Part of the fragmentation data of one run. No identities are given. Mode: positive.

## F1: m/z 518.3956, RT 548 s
**above 40% of base peak** 516.374; 364.297; 363.293; 308.227; 307.226; 284.303; 134.001
**10-40%** 515.367; 515.113; 505.369; 500.361; 480.343; 421.330; 418.342; 411.359; 385.242; 380.088; 370.931; 365.312; 312.197; 278.276; 276.159; 276.093; 275.198; 270.316; 266.297; 257.152; 250.152; 237.170; 222.073; 182.899; 166.047; 158.958; 142.077; 137.099; 135.031

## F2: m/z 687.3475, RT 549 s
**above 40% of base peak** 658.268; 657.269; 656.263; 632.482; 625.228; 621.968; 614.234; 557.213; 556.202; 542.177; 531.292; 524.190; 523.706; 523.173; 447.133; 315.182; 224.138; 128.962
**10-40%** 655.236; 641.451; 598.470; 586.527; 583.418; 556.256; 541.171; 522.604; 429.006; 407.867; 368.303; 330.934; 329.332; 322.133; 315.153; 194.120; 171.118; 158.963

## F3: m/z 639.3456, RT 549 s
**above 40% of base peak** 579.258; 561.249; 553.269; 552.268; 537.260; 536.271; 535.266; 507.273; 503.241; 465.226; 452.218; 421.237
**10-40%** 637.291; 622.277; 621.271; 595.293; 593.268; 580.268; 563.255; 562.241; 551.261; 510.211; 508.280; 505.239; 504.248; 487.214; 478.245; 477.248; 467.236; 466.232; 451.211; 449.241; 407.172; 357.016; 332.290; 158.963

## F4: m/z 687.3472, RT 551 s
**above 40% of base peak** 657.265; 656.255; 655.250; 613.236; 556.202; 542.186; 541.188
**10-40%** 687.350; 683.497; 659.269; 658.567; 658.486; 658.254; 653.273; 610.205; 604.713; 586.249; 582.209; 573.251; 557.213; 555.203; 524.181; 523.173; 514.396; 497.198; 450.392; 434.887; 426.180; 401.296; 377.104; 373.261; 331.155; 321.112; 270.321; 245.154; 124.052

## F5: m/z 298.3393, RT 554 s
**above 40% of base peak** 257.267; 256.264
**below 10%** 296.181; 294.178; 258.158; 257.043; 255.970; 241.196; 238.257; 232.855; 225.168; 213.128; 199.169; 183.145

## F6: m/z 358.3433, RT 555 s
**above 40% of base peak** 356.329; 356.280; 343.939; 338.320; 321.319; 320.291; 318.175; 308.787; 303.312; 292.093; 290.022; 284.347; 272.183; 265.159; 242.229; 229.060; 224.190; 221.090; 220.934; 215.111; 171.132; 163.082; 133.100; 125.130; 125.096; 121.103; 109.099
**10-40%** 339.346; 193.197

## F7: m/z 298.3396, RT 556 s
**above 40% of base peak** 256.264
**10-40%** 257.269
**below 10%** 298.342; 289.687; 258.267; 255.016; 254.060; 243.181; 238.254; 237.215; 234.808; 230.985; 229.039; 226.954; 199.149; 194.063; 184.889; 181.118; 150.063; 136.820

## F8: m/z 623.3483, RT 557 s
**above 40% of base peak** 605.274; 546.260; 545.252
**10-40%** 606.275; 591.265; 581.340; 575.256; 574.251; 573.245; 564.267; 547.264; 535.268; 519.238; 518.243; 517.251; 499.211; 488.379; 487.241; 485.377; 482.408; 477.226; 476.399; 475.205; 472.215; 462.215; 459.232; 451.350; 311.293; 288.918; 284.292; 256.256; 228.154; 179.109; 174.937; 161.098; 136.124

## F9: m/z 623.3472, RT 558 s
**above 40% of base peak** 605.272; 545.250
**10-40%** 621.443; 620.437; 606.278; 574.249; 573.244; 547.252; 546.258; 507.242; 503.246; 486.203; 485.223; 476.216; 475.207; 459.221; 430.210; 415.777; 397.256; 301.207; 295.225; 290.211; 262.927; 262.178; 208.113
**below 10%** 608.299; 539.639; 502.412; 485.362; 417.219; 356.144; 289.168; 274.188; 226.954; 216.924; 158.971

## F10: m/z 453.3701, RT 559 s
**above 40% of base peak** 451.409; 451.194; 450.390; 450.286; 437.393; 434.364; 413.250; 395.332; 389.232; 385.176; 377.301; 343.887; 284.286; 256.275; 256.100; 235.165; 220.933; 192.931; 187.187; 171.113; 163.117; 156.955; 151.015; 133.066

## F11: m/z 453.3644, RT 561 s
**above 40% of base peak** 451.410
**10-40%** 451.469; 451.307; 450.394; 450.358; 450.328; 435.339; 433.261; 430.371; 418.378; 417.361; 413.367; 385.268; 384.211; 379.332; 379.282; 374.257; 370.958; 339.858; 339.271; 324.293; 281.248; 274.047; 266.293; 233.149; 195.810; 175.915; 153.059; 144.069; 128.951; 123.114

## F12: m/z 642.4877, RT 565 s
**above 40% of base peak** 640.284; 639.278
**10-40%** 640.949; 640.491; 640.446; 640.402; 639.947; 639.385; 627.487; 625.505; 617.425; 593.481; 592.289; 584.436; 583.393; 552.271; 545.268; 535.260; 503.252; 500.286; 485.059; 472.379; 402.296; 378.290; 351.879; 324.142; 305.173; 294.941; 285.296; 278.206; 266.284; 259.085; 254.138; 177.090; 137.094; 115.053

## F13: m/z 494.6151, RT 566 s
**above 40% of base peak** 492.544; 492.423; 492.378; 491.405; 491.347; 488.272; 481.315; 478.917; 457.329; 455.348; 453.326; 436.293; 433.248; 430.127; 414.180; 386.229; 362.936; 359.316; 357.154; 345.238; 344.070; 340.738; 290.929; 288.917; 285.279; 276.800; 240.269; 226.950; 221.110; 220.932; 181.122; 158.971; 148.158; 119.087; 107.086; 70.059

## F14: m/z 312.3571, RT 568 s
**above 40% of base peak** 310.309; 302.766; 251.175; 250.230; 243.291; 231.138; 177.162
**10-40%** 275.270; 275.118; 274.221; 254.246; 240.241; 192.991; 188.911; 168.921; 97.097

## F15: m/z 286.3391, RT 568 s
**above 40% of base peak** 284.330; 284.292; 278.242; 270.020; 268.303; 267.144; 253.216; 238.873; 235.900; 221.033; 220.934; 113.064; 105.067

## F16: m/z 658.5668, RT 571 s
**above 40% of base peak** 655.300
**10-40%** 656.493; 656.308; 599.471; 595.269; 592.484; 568.284; 551.292; 543.431; 537.283; 505.253
**below 10%** 655.469; 654.605; 654.301; 641.498; 636.293; 628.381; 611.429; 586.450; 569.291; 566.288; 475.211; 454.232; 452.293; 444.218; 434.262; 408.359; 348.286; 324.261; 294.282; 276.162; 215.121; 208.140; 200.166; 142.042; 136.052

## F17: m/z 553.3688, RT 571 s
**above 40% of base peak** 402.307; 401.301
**10-40%** 551.632; 532.478; 399.290; 158.968
**below 10%** 553.365; 551.845; 551.574; 551.485; 551.344; 550.484; 550.420; 533.467; 489.434; 485.362; 478.417; 476.852; 448.324; 427.235; 404.311; 403.299; 374.272; 349.231; 314.747; 307.221; 290.794; 284.299; 271.192; 266.284; 265.151; 254.281; 238.889; 207.065; 170.118; 107.965

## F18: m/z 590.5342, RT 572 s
**above 40% of base peak** 588.457; 573.466; 572.458; 489.412; 365.288
**10-40%** 587.507; 587.419; 574.473; 571.464; 570.443; 556.867; 542.413; 529.404; 523.383; 521.397; 503.391; 502.390; 490.412; 481.370; 479.385; 478.379; 463.361; 462.357; 461.379; 450.378; 449.378; 448.378; 434.358; 406.323; 397.285; 383.139; 378.298; 290.241; 280.124; 166.088; 121.063

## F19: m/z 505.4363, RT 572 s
**above 40% of base peak** 503.541; 503.370; 503.358; 498.473; 485.358; 477.282; 469.356; 467.345; 466.352; 465.347; 463.309; 462.258; 461.287; 454.997; 435.384; 402.149; 369.086; 368.868; 320.867; 301.231; 277.692; 255.177; 253.876; 213.101; 203.022; 181.045; 171.105

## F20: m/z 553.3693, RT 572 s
**above 40% of base peak** 401.303
**10-40%** 551.356; 550.484; 532.472; 403.307; 402.305; 400.298; 399.285; 284.291; 147.118
**below 10%** 551.826; 551.588; 551.497; 533.471; 515.524; 514.459; 438.400; 420.897; 401.176; 400.061; 398.348; 326.893; 288.955; 286.851; 285.307; 270.321; 267.287; 267.245; 266.279; 250.186; 228.145; 225.101; 187.146; 154.057; 147.053; 108.087

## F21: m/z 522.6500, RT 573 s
**above 40% of base peak** 520.590; 520.394; 520.064; 519.358; 505.775; 505.382; 494.270; 485.358; 483.349; 466.416; 453.207; 449.321; 448.383; 445.854; 424.701; 421.290; 417.853; 409.290; 388.850; 379.316; 379.279; 332.115; 323.230; 314.186; 312.288; 306.893; 273.194; 270.314; 268.326; 237.118; 211.095; 190.124; 177.130; 173.073; 169.045; 143.089

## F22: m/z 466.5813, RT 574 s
**above 40% of base peak** 464.382; 382.255; 270.308; 265.070; 262.933; 242.283; 240.278; 169.990
**10-40%** 464.253; 463.786; 419.151; 350.273; 285.303; 248.198; 243.288; 239.154; 237.872; 215.256; 208.091; 198.046; 175.068

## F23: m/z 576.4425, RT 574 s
**above 40% of base peak** 574.478; 573.466; 573.388; 569.421; 565.398; 555.684; 555.070; 533.072; 532.250; 528.410; 523.368; 489.368; 480.569; 449.363; 445.336; 425.460; 411.314; 378.290; 371.176; 360.898; 348.183; 307.256; 283.203; 280.267; 277.208; 276.235; 261.171; 256.125; 254.145; 251.087; 166.083; 163.124; 158.967; 157.077; 123.080; 81.102

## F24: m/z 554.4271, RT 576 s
**above 40% of base peak** 402.304; 401.304
**10-40%** 400.292; 399.286; 377.307
**below 10%** 552.898; 552.582; 551.892; 551.483; 551.378; 543.882; 526.063; 483.217; 479.431; 453.356; 451.405; 430.925; 423.866; 423.403; 420.106; 419.364; 415.899; 404.311; 403.306; 400.838; 376.138; 347.156; 297.112; 266.296; 264.918; 254.282; 231.166; 190.163; 176.002; 175.016; 149.092

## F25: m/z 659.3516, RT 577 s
**above 40% of base peak** 657.486; 656.486; 641.272; 627.257; 600.264; 599.472; 599.267; 571.409; 537.226; 521.198; 474.356; 472.400; 463.881; 463.298; 434.328; 378.297; 248.029
**10-40%** 656.541; 642.498; 639.483; 627.514; 615.293; 570.500; 569.395; 568.394; 543.262; 490.368; 440.222; 437.392; 397.277; 332.848; 323.201; 255.041; 250.142; 172.098; 133.066

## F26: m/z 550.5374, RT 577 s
**above 40% of base peak** 401.303
**10-40%** 481.251; 402.304; 399.285; 386.219; 302.310; 131.083; 119.083; 105.070
**below 10%** 544.058; 543.381; 540.148; 514.458; 505.409; 485.314; 478.424; 467.364; 450.397; 406.747; 377.316; 360.094; 343.149; 331.267; 291.022; 284.300; 266.283; 254.145; 251.191; 248.198; 238.149; 215.195; 175.071; 175.013; 151.150; 132.065; 121.067

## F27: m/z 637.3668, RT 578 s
**above 40% of base peak** 619.289; 560.270; 559.268
**10-40%** 620.292; 587.263; 561.275; 531.239; 473.234
**below 10%** 635.494; 621.291; 588.265; 578.293; 576.271; 550.288; 549.282; 517.258; 517.221; 515.231; 514.228; 513.231; 504.247; 503.243; 489.241; 487.236; 486.208; 485.233; 477.223; 476.215; 474.234; 472.221; 459.217; 430.912; 422.247; 421.235; 407.223; 226.949

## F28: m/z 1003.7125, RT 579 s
**above 40% of base peak** 660.284; 659.282
**10-40%** 661.288
**below 10%** 921.502; 791.491; 765.819; 660.380; 659.968; 658.777; 658.177; 627.257; 599.257; 594.446; 590.472; 587.702; 586.377; 585.281; 583.322; 583.269; 556.275; 542.160; 539.231; 525.190; 508.405; 491.393; 443.458; 437.428; 398.045; 376.948; 370.256; 362.928; 352.156; 311.150; 261.077; 226.949; 135.114

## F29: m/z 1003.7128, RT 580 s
**above 40% of base peak** 659.282
**10-40%** 795.224; 661.308; 660.286; 505.212; 280.201; 200.960; 152.070
**below 10%** 1000.629; 907.034; 855.864; 692.833; 662.283; 660.395; 659.092; 615.291; 601.394; 595.402; 593.422; 591.476; 588.465; 586.392; 551.218; 498.894; 469.554; 431.366; 399.210; 388.842; 382.166; 342.099; 335.077; 330.141; 310.206; 288.927; 283.183; 152.102

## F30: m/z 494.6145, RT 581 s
**above 40% of base peak** 492.557; 492.416; 491.406; 483.164; 461.402; 451.289; 451.210; 448.767; 437.323; 409.327; 351.145; 288.921; 287.087; 271.320; 257.301; 244.171; 242.287; 232.790; 231.099; 226.953; 214.151; 162.906; 158.962; 153.968; 153.054
**10-40%** 492.314; 367.319

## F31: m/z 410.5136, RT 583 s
**above 40% of base peak** 408.354; 393.359; 391.336; 371.164; 359.374; 336.323; 324.135; 322.257; 214.255; 213.202; 197.140; 169.081; 158.066; 149.133; 133.980; 95.085

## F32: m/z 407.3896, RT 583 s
**above 40% of base peak** 405.713; 405.316; 405.222; 405.175; 391.228; 367.357; 365.270; 355.187; 341.237; 336.323; 295.071; 284.118; 283.253; 281.134; 279.705; 263.275; 235.149; 227.200; 171.136; 157.102; 151.147; 150.058; 135.084; 123.841; 113.060

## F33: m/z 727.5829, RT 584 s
**above 40% of base peak** 727.581; 725.626; 714.494; 711.498; 705.714; 686.449; 685.440; 667.435; 660.794; 654.788; 627.448; 590.479; 545.367; 532.332; 504.381; 502.541; 498.322; 485.338; 472.387; 453.178; 448.333; 437.392; 410.270; 405.368; 404.303; 388.325; 383.311; 322.858; 311.182; 296.327; 271.126; 263.262; 249.149; 244.028; 230.924; 191.102

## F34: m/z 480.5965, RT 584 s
**above 40% of base peak** 478.387; 477.380; 465.417; 464.523; 464.382; 461.415; 461.279; 450.180; 437.332; 428.367; 418.249; 413.253; 404.399; 401.216; 377.254; 376.238; 371.159; 367.327; 352.282; 343.126; 329.116; 317.329; 295.215; 295.170; 294.272; 288.184; 271.316; 267.203; 199.056; 169.055; 123.112

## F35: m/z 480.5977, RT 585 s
**above 40% of base peak** 478.314; 464.515; 462.657; 460.378; 441.279; 437.355; 433.316; 415.308; 412.385; 389.358; 364.324; 353.293; 313.197; 291.311; 283.177; 257.305; 240.272; 238.244; 158.964; 131.083; 124.965

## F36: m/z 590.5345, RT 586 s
**above 40% of base peak** 502.387
**10-40%** 573.472; 572.464; 503.391; 378.297
**below 10%** 588.462; 587.408; 577.532; 575.471; 574.478; 554.875; 527.415; 523.428; 504.396; 501.376; 490.398; 488.372; 474.391; 472.375; 461.394; 460.366; 453.345; 450.839; 450.353; 421.344; 420.340; 415.892; 406.329; 379.303; 330.204; 294.132; 288.921; 287.148; 273.185; 202.091; 180.104

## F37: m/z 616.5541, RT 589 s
**above 40% of base peak** 614.469; 599.484; 598.481; 530.416; 481.370; 478.384; 449.383; 448.373; 320.292; 308.225
**10-40%** 612.906; 600.496; 596.468; 596.453; 555.401; 528.412; 482.380; 460.369; 434.365; 430.362; 420.339; 407.337; 406.334; 392.314; 378.299; 365.294; 364.279; 361.201; 335.288; 334.274; 321.291; 306.252; 277.145; 209.135; 125.042; 108.041

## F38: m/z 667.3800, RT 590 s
**above 40% of base peak** 593.275; 575.260; 566.288; 550.290; 549.282; 521.289; 492.214; 465.224
**10-40%** 665.434; 650.298; 595.325; 594.280; 582.467; 578.276; 576.267; 567.289; 564.873; 551.271; 522.299; 520.246; 503.244; 493.280; 493.240; 466.235; 452.219; 451.217; 449.244; 422.245; 421.238; 367.318; 329.249; 297.160; 276.165; 253.118; 237.133; 194.123

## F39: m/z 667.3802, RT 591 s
**above 40% of base peak** 593.275; 566.287; 549.283
**10-40%** 665.433; 650.307; 626.322; 623.317; 600.500; 594.344; 594.275; 578.110; 577.280; 575.262; 567.293; 565.279; 550.288; 537.249; 523.291; 522.294; 521.295; 505.261; 503.242; 501.230; 493.426; 479.233; 467.246; 465.227; 451.216; 446.468; 423.245; 422.242; 421.234; 420.223; 410.334; 374.453; 226.949

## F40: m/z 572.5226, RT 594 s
**above 40% of base peak** 558.486
**10-40%** 537.504; 536.503; 519.456; 518.488; 518.456; 466.429; 438.394; 285.295; 284.297; 266.284; 265.277; 254.283; 149.099
**below 10%** 570.856; 559.493; 540.476; 501.948; 500.444; 467.421; 466.489; 449.417; 366.342; 312.288; 267.295; 259.027; 243.937; 241.108; 240.025; 191.094; 177.130; 170.114; 145.103; 117.069; 105.092; 95.082

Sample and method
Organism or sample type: Cyanobacteria
Mass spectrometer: maXis
Preparation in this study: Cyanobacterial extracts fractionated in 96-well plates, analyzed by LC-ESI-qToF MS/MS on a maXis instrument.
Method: LC-ESI-qToF MS/MS, maXis
Dataset: Cyanobacteria
